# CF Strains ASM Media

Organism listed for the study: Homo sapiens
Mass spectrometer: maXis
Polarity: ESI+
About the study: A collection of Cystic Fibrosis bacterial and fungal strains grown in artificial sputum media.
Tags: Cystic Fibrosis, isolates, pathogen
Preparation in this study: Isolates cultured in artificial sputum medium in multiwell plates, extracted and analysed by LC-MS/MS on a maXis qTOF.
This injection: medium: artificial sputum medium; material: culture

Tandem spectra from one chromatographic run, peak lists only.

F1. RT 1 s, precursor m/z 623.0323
# HIGH, over 33%
540.007; 623.033
# MID, 8 to 33%
331.952; 351.962; 393.972; 413.977; 415.973; 455.988; 457.984; 475.994; 477.990; 541.007; 558.018
# LOW, up to 8%
125.993; 269.937; 373.962; 395.966; 478.990

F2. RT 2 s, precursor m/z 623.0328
# HIGH, over 33%
540.006; 623.033
# MID, 8 to 33%
393.972; 413.976; 415.974; 455.984; 475.994; 477.990; 541.010; 558.021
# LOW, up to 8%
289.944; 290.927; 331.953; 351.962; 353.956; 457.983; 478.988; 559.021

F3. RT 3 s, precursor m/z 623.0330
# HIGH, over 33%
477.992; 540.007; 558.016; 623.033
# MID, 8 to 33%
331.955; 351.962; 393.973; 411.982; 413.978; 415.973; 455.989; 475.996; 541.007
# LOW, up to 8%
333.952; 353.960; 371.972; 478.989; 559.017

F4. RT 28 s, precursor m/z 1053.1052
# HIGH, over 33%
922.011; 923.010
# MID, 8 to 33%
429.238
# LOW, up to 8%
132.107; 226.075; 909.141; 921.698; 924.016

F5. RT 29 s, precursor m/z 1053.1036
# HIGH, over 33%
922.009
# MID, 8 to 33%
922.145; 923.016; 924.012
# LOW, up to 8%
132.100; 204.064; 220.041; 242.022; 429.237; 921.178; 923.587

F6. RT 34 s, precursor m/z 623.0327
# HIGH, over 33%
477.990; 540.008; 558.018; 623.033
# MID, 8 to 33%
289.944; 331.954; 351.961; 393.971; 413.977; 415.976; 455.989; 457.987; 475.994; 541.004; 559.021
# LOW, up to 8%
333.948; 395.962; 414.958

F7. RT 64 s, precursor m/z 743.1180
# HIGH, over 33%
105.070; 122.094; 622.024
# MID, 8 to 33%
144.953; 167.031; 171.063; 199.050; 205.094; 241.071; 455.982; 519.037; 520.093; 590.104; 611.208; 623.021; 628.117; 672.955; 682.908

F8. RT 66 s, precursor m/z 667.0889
# HIGH, over 33%
622.027
# MID, 8 to 33%
110.068; 112.910; 187.993; 239.087; 274.119; 292.921; 294.939; 343.685; 398.741; 413.272; 479.013; 510.796; 542.053; 555.834; 568.313; 610.957; 623.045

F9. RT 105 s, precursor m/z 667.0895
# HIGH, over 33%
622.028
# MID, 8 to 33%
131.010; 223.106; 272.158; 287.948; 329.816; 360.962; 475.998; 516.834; 523.221; 538.527; 558.175; 574.081; 591.302; 622.137; 622.171; 623.031; 624.037

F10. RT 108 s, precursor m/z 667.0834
# HIGH, over 33%
622.029
# MID, 8 to 33%
246.923; 342.043; 358.960; 373.237; 456.971; 478.995; 504.824; 528.920; 536.879; 538.024; 541.018; 558.020; 575.687; 620.115; 622.221; 623.024; 624.026

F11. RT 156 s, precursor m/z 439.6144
# HIGH, over 33%
136.062; 230.115; 233.068
# MID, 8 to 33%
112.053; 126.065; 137.062; 152.058; 169.130; 185.163; 192.081; 216.088; 217.091; 227.105; 234.112; 287.145; 299.183; 328.186; 357.688

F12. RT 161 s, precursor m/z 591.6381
# HIGH, over 33%
136.063; 216.089
# MID, 8 to 33%
81.994; 110.078; 115.096; 127.066; 152.062; 187.108; 217.097; 220.085; 232.142; 259.139; 270.112; 316.792; 384.438; 407.064; 450.087; 492.060

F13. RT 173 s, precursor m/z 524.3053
# HIGH, over 33%
217.119; 314.169; 342.165
# MID, 8 to 33%
126.068; 127.091; 136.061; 155.078; 167.120; 183.086; 183.148; 195.118; 218.118; 245.113; 274.129; 296.158; 342.201; 405.256; 457.748

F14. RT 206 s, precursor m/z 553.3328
# HIGH, over 33%
211.146; 212.102; 229.153; 230.159; 309.148; 310.151; 325.185; 440.256
# MID, 8 to 33%
132.123; 175.103; 213.105; 236.919; 263.140; 264.139; 308.159; 343.206; 422.234; 537.319

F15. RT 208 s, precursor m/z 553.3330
# HIGH, over 33%
212.101; 229.153
# MID, 8 to 33%
125.070; 143.081; 155.083; 167.084; 184.111; 230.164; 239.142; 308.155; 325.183; 327.211; 344.193; 377.217; 399.209; 440.251; 515.240; 524.288

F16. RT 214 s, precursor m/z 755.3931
# HIGH, over 33%
212.103; 229.156; 230.155; 440.249; 441.260
# MID, 8 to 33%
115.091; 125.068; 167.085; 184.114; 189.123; 191.030; 213.106; 355.161; 359.201; 406.030; 440.711; 739.367; 755.392

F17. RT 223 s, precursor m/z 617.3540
# HIGH, over 33%
120.056; 122.054; 217.125; 331.940; 367.262; 368.266; 393.962; 413.259; 415.958; 540.007; 558.016; 581.379
# MID, 8 to 33%
166.159; 208.970; 413.975; 475.996; 477.990; 482.098

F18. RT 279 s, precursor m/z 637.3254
# HIGH, over 33%
413.265; 414.267
# MID, 8 to 33%
98.983; 102.096; 150.032; 170.985; 189.017; 225.142; 263.879; 301.141; 311.191; 321.087; 342.168; 343.883; 444.177; 467.110; 604.283; 618.398

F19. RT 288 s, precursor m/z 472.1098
# HIGH, over 33%
247.047
# MID, 8 to 33%
202.104; 224.117; 248.049
# LOW, up to 8%
99.048; 123.080; 128.103; 177.016; 189.022; 228.111; 251.078; 299.954; 320.070; 324.210; 334.977; 357.109; 371.214; 373.230

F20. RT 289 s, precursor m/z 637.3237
# HIGH, over 33%
413.266
# MID, 8 to 33%
247.050; 301.142; 414.271
# LOW, up to 8%
147.180; 189.014; 221.118; 247.205; 251.095; 302.151; 311.139; 408.071; 410.160; 412.888; 413.215; 431.091; 489.181; 504.918

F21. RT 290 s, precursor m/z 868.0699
# HIGH, over 33%
247.049; 644.007
# MID, 8 to 33%
137.058; 170.074; 189.057; 208.051; 228.147; 248.054; 303.078; 312.188; 342.186; 345.082; 599.981; 631.588; 645.000; 645.355; 661.069; 688.998

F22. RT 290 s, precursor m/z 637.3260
# HIGH, over 33%
413.266
# MID, 8 to 33%
247.049; 301.140; 413.168; 414.267
# LOW, up to 8%
129.099; 155.127; 228.123; 298.160; 302.156; 330.119; 376.173; 383.986; 414.184; 431.103; 431.330; 433.890; 535.257

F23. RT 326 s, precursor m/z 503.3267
# HIGH, over 33%
244.170; 245.169; 260.164
# MID, 8 to 33%
93.070; 103.053; 108.087; 123.121; 165.092; 172.086; 184.078; 186.157; 232.218; 261.167; 263.164; 336.149; 371.204; 410.159; 445.149

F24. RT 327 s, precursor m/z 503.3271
# HIGH, over 33%
244.171; 245.173; 260.164
# MID, 8 to 33%
169.996; 192.961; 243.149; 261.167; 262.170; 282.168; 291.195; 304.259; 317.174; 407.300; 409.164; 410.155; 413.291; 414.266; 415.286

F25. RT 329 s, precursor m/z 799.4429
# HIGH, over 33%
409.162
# MID, 8 to 33%
410.165; 413.267
# LOW, up to 8%
106.079; 167.108; 197.161; 212.128; 309.196; 313.950; 410.041; 411.173; 413.328; 459.852; 467.157; 532.152; 549.483; 647.013; 705.960

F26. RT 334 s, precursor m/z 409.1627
# HIGH, over 33%
409.163
# MID, 8 to 33%
122.063; 123.042; 308.137
# LOW, up to 8%
93.070; 97.103; 111.123; 114.061; 116.963; 162.079; 173.133; 184.072; 185.050; 187.233; 211.090; 249.944; 297.168; 301.133

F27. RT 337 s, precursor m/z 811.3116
# HIGH, over 33%
425.135
# MID, 8 to 33%
426.138; 427.136
# LOW, up to 8%
121.066; 184.069; 248.917; 265.156; 289.136; 298.049; 350.911; 389.247; 409.159; 427.215; 437.186; 477.039; 490.105; 559.245; 622.037

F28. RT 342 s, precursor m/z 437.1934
# HIGH, over 33%
110.071; 437.193
# MID, 8 to 33%
79.062; 83.063; 99.050; 121.103; 123.117; 156.080; 199.123; 207.106; 235.953; 239.763; 243.059; 278.149; 285.064; 287.122; 291.056; 365.113

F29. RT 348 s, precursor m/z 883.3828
# HIGH, over 33%
453.189; 454.192
# MID, 8 to 33%
297.129; 455.186
# LOW, up to 8%
216.125; 243.102; 255.086; 261.141; 263.117; 299.139; 319.241; 332.210; 353.082; 365.250; 420.365; 437.200; 455.228; 563.060

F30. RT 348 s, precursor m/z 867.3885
# HIGH, over 33%
437.193
# MID, 8 to 33%
437.247; 438.196; 439.196; 453.189; 454.192
# LOW, up to 8%
129.056; 133.066; 207.075; 314.994; 316.060; 354.099; 415.278; 435.166; 439.256; 527.097; 613.027; 633.082

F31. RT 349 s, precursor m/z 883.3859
# HIGH, over 33%
453.190; 454.187
# MID, 8 to 33%
102.050; 259.022; 297.134; 425.779; 437.188; 454.259; 455.204; 466.204; 466.887; 467.265; 471.235; 472.198; 483.203; 587.316; 606.132; 622.032

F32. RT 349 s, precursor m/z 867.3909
# HIGH, over 33%
437.196
# MID, 8 to 33%
289.187; 334.951; 391.466; 437.249; 438.195; 438.259; 439.199; 453.173; 454.182; 481.243
# LOW, up to 8%
133.987; 438.135; 440.198; 455.221; 455.311; 556.204; 667.874

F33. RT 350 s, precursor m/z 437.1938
# HIGH, over 33%
437.192
# MID, 8 to 33%
156.077; 343.139
# LOW, up to 8%
93.045; 143.095; 145.051; 151.154; 172.073; 191.118; 236.166; 251.104; 263.291; 269.054; 287.119; 303.124; 322.171; 341.928; 393.167

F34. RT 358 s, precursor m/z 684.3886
# HIGH, over 33%
270.185
# MID, 8 to 33%
89.060; 268.172; 271.188; 272.202; 274.180; 437.194; 438.195
# LOW, up to 8%
202.107; 269.173; 270.246; 274.136; 291.032; 291.188; 292.159; 420.985; 494.242; 528.120

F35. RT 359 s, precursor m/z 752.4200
# HIGH, over 33%
437.195; 438.197
# MID, 8 to 33%
106.047; 175.080; 203.082; 231.075; 244.086; 248.102; 291.202; 338.237; 414.327; 436.721; 439.198; 453.191; 571.312; 587.243; 737.385; 739.335

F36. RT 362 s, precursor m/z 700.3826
# HIGH, over 33%
286.180
# MID, 8 to 33%
284.201; 287.182; 437.191
# LOW, up to 8%
147.064; 224.224; 239.090; 252.992; 268.269; 270.188; 307.178; 310.249; 363.137; 413.261; 438.192; 441.287; 540.069; 599.528

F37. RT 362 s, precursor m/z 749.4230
# HIGH, over 33%
437.195
# MID, 8 to 33%
438.198; 439.202
# LOW, up to 8%
86.098; 213.070; 229.114; 247.211; 275.054; 282.138; 311.939; 336.226; 339.815; 341.124; 365.144; 415.217; 440.202; 453.185; 491.756

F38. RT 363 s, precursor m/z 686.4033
# HIGH, over 33%
270.186; 272.201
# MID, 8 to 33%
271.187; 273.205; 437.190
# LOW, up to 8%
171.042; 176.870; 269.173; 273.135; 274.274; 295.141; 297.240; 345.034; 413.268; 416.247; 438.199; 555.083; 659.357

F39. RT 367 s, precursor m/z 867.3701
# HIGH, over 33%
453.167
# MID, 8 to 33%
437.193; 454.171; 455.168
# LOW, up to 8%
311.257; 312.266; 438.198; 451.162; 456.170; 567.166

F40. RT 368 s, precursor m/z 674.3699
# HIGH, over 33%
260.165; 437.193
# MID, 8 to 33%
113.064; 130.999; 261.168; 313.316; 438.199
# LOW, up to 8%
166.982; 209.105; 262.171; 266.183; 287.189; 321.200; 335.173; 375.210; 401.077; 437.112; 441.065

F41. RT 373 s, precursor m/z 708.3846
# HIGH, over 33%
320.183; 437.192
# MID, 8 to 33%
289.189; 321.188; 438.201; 439.203
# LOW, up to 8%
131.004; 164.059; 173.073; 195.143; 202.104; 222.887; 245.040; 295.208; 381.982; 438.048; 469.148; 491.029

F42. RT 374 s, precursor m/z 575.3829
# HIGH, over 33%
288.195
# MID, 8 to 33%
289.201; 302.304
# LOW, up to 8%
94.048; 126.113; 135.834; 149.179; 172.072; 190.111; 262.218; 272.202; 290.206; 311.170; 332.746; 335.216; 443.264; 478.368; 499.225

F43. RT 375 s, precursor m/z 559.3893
# HIGH, over 33%
272.201; 288.196
# MID, 8 to 33%
270.185; 273.204; 289.199
# LOW, up to 8%
159.070; 162.055; 202.107; 271.185; 274.211; 290.206

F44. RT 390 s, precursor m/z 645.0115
# HIGH, over 33%
246.995; 253.163; 282.281; 295.170; 299.214; 300.291; 315.194; 317.100; 320.201; 322.272; 335.217; 381.058; 416.214; 452.227; 473.178; 515.253; 617.766; 642.082

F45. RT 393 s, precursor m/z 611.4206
# HIGH, over 33%
298.216; 314.210
# MID, 8 to 33%
299.220; 300.220; 315.215
# LOW, up to 8%
88.043; 148.180; 155.013; 256.214; 270.919; 282.155; 289.106; 297.850; 313.234; 313.355; 315.279; 352.948; 413.266

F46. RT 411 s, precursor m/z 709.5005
# HIGH, over 33%
319.225; 413.262
# MID, 8 to 33%
320.228; 414.268
# LOW, up to 8%
119.090; 187.029; 231.079; 279.314; 300.270; 301.138; 302.237; 318.251; 337.269; 355.064; 406.826; 435.178; 459.267; 707.463

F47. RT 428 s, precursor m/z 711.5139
# HIGH, over 33%
413.266; 414.269
# MID, 8 to 33%
301.142; 317.208; 319.221; 321.238; 322.244; 415.273
# LOW, up to 8%
149.021; 221.139; 302.146; 313.353; 333.987; 355.222; 365.128; 365.360; 417.261; 577.242

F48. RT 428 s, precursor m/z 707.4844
# HIGH, over 33%
317.211; 413.268
# MID, 8 to 33%
107.972; 145.082; 150.022; 276.071; 301.144; 321.247; 407.176; 414.271; 561.287
# LOW, up to 8%
161.139; 251.230; 277.210; 341.384; 391.290; 393.243; 416.242

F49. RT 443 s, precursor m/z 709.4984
# HIGH, over 33%
319.225; 413.266
# MID, 8 to 33%
317.213; 320.226
# LOW, up to 8%
87.044; 182.124; 184.069; 275.207; 301.141; 302.116; 321.249; 341.208; 377.226; 414.271; 464.313; 568.365; 654.385; 671.387

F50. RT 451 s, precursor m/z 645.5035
# HIGH, over 33%
345.238
# MID, 8 to 33%
341.209; 346.244; 346.273; 347.267
# LOW, up to 8%
208.140; 280.205; 317.751; 319.219; 320.224; 323.255; 342.208; 343.220; 344.225; 344.274; 345.283; 365.220; 547.253

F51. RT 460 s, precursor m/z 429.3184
# HIGH, over 33%
429.318
# MID, 8 to 33%
75.019; 87.047; 120.082; 133.066; 138.088; 157.094; 163.147; 205.151; 217.081; 263.239; 289.126; 337.181; 339.215; 343.260; 350.301; 355.216; 398.335

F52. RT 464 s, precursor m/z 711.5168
# HIGH, over 33%
321.239; 413.266
# MID, 8 to 33%
109.106; 150.032; 166.985; 261.196; 301.143; 322.236; 333.171; 411.142; 414.271; 473.265; 708.504; 709.491
# LOW, up to 8%
142.954; 201.125; 280.165; 402.293

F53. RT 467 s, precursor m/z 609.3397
# HIGH, over 33%
609.341
# MID, 8 to 33%
119.081; 164.079; 296.332; 297.240; 321.237; 376.261
# LOW, up to 8%
182.226; 184.070; 193.168; 233.224; 240.025; 297.305; 309.272; 322.238; 425.233; 426.180; 438.385

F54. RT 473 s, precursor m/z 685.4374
# HIGH, over 33%
685.437
# MID, 8 to 33%
91.054; 101.066; 123.117; 133.088; 145.070; 182.119; 263.237; 321.244; 340.324; 371.270; 388.289; 390.271; 401.274; 413.277; 477.256; 496.250; 665.460

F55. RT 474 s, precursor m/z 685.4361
# HIGH, over 33%
685.434
# MID, 8 to 33%
146.114; 166.033; 225.165; 293.203; 294.174; 300.973; 315.236; 321.243; 384.200; 384.239; 387.286; 388.380; 390.345; 413.261; 443.197; 665.458; 683.519

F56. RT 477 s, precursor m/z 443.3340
# HIGH, over 33%
443.335
# LOW, up to 8%
112.089; 124.959; 125.088; 164.145; 174.073; 202.107; 253.128; 261.128; 288.086; 309.164; 343.190; 346.261; 365.292; 382.316; 399.236; 409.083; 437.470

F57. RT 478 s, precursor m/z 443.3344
# HIGH, over 33%
443.334
# MID, 8 to 33%
106.075; 189.054; 222.154; 288.197; 302.116
# LOW, up to 8%
97.072; 113.064; 122.098; 144.083; 182.089; 210.867; 226.178; 262.128; 364.304; 368.326; 383.199; 441.245

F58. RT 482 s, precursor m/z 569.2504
# HIGH, over 33%
569.254
# MID, 8 to 33%
89.060; 102.088; 119.092; 124.112; 147.105; 198.078; 242.286; 260.162; 263.127; 305.126; 343.279; 368.364; 381.275; 417.216; 423.014; 465.191; 523.429

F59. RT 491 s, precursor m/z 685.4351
# HIGH, over 33%
685.438
# LOW, up to 8%
148.120; 166.936; 167.105; 201.122; 207.125; 273.142; 378.331; 403.294; 413.269; 487.283; 496.271; 497.282; 507.391; 519.281; 543.339; 608.393; 610.415

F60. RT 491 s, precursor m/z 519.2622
# HIGH, over 33%
519.261
# MID, 8 to 33%
136.055; 251.139
# LOW, up to 8%
99.082; 140.069; 161.134; 163.090; 216.853; 226.100; 242.096; 242.285; 265.172; 337.039; 379.225; 390.291; 425.196; 438.202; 461.349
